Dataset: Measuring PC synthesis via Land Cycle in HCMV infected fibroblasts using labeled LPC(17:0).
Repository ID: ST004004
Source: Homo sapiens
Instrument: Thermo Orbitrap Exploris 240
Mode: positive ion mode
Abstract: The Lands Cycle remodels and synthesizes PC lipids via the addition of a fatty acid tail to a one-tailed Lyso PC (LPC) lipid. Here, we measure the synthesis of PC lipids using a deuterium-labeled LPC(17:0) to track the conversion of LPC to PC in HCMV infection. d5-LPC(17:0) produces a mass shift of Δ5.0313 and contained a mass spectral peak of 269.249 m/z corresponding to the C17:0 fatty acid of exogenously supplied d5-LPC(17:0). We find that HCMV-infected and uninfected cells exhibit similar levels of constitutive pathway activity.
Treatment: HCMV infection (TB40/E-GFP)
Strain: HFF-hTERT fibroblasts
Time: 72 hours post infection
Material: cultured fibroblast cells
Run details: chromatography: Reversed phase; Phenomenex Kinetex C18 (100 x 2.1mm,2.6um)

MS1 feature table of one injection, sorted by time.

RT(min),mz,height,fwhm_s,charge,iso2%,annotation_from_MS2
7.21,775.5991,1.3e7,23,-,-,
7.21,741.5876,3.6e6,6,1,-,C40H83N2O6P [M+Na]+
7.21,832.5847,2.4e6,8,1,-,C48H82NO8P [M+H]+
7.22,719.6062,6.5e7,6,1,10,C40H84N2O6P+
7.22,790.5340,1.7e6,4,1,-,
7.22,909.6256,1.3e6,5,-,-,
7.23,709.5539,3.8e6,7,1,-,
7.23,716.6031,2.0e6,5,-,-,
7.24,704.5225,1.4e7,6,1,-,
7.24,726.5044,1.8e6,7,1,-,
7.26,540.5348,6.1e6,5,1,7,
7.26,766.5377,5.9e6,7,1,-,
7.26,692.5587,2.2e6,9,1,-,
7.26,814.6204,1.8e6,9,-,-,
7.27,746.5693,3.4e8,10,-,-,C41H81NO8P+
7.27,748.5762,4.6e7,10,-,-,
7.27,731.6060,2.0e7,7,1,13,SM 36:1;O2; C41H83N2O6P [M+H]+
7.27,808.5849,1.3e7,9,1,-,
7.27,768.5508,9.7e6,10,-,-,
7.27,520.1390,2.4e6,3,-,-,
7.27,1497.1616,2.1e6,5,1,-,
7.27,299.0617,1.8e6,4,-,-,
7.27,1493.1337,1.6e6,5,1,-,
7.27,1509.1608,1.3e6,7,1,46,
7.28,536.1651,4.4e7,4,1,30,
7.28,503.1074,8.0e6,4,1,34,
7.28,519.1386,4.1e6,4,-,-,
7.28,521.1364,1.6e6,4,-,-,
7.30,769.5545,4.9e6,10,-,-,
7.30,813.6163,2.7e6,10,-,-,
7.31,751.6005,3.0e8,10,1,12,
7.31,747.5729,1.8e8,10,-,-,
7.31,784.5848,3.6e7,14,1,-,
7.31,750.5943,1.2e7,10,-,-,
7.31,790.5594,6.4e6,12,1,-,
7.31,728.6034,2.6e6,4,1,-,
7.34,752.5223,4.2e6,4,1,-,
7.35,730.5382,3.6e7,6,1,-,PC 32:2; C40H76NO8P [M+H]+
7.35,778.5381,7.6e6,4,1,-,C44H77NO8P+
7.35,716.5585,2.6e6,10,1,-,C40H78NO7P [M+H]+
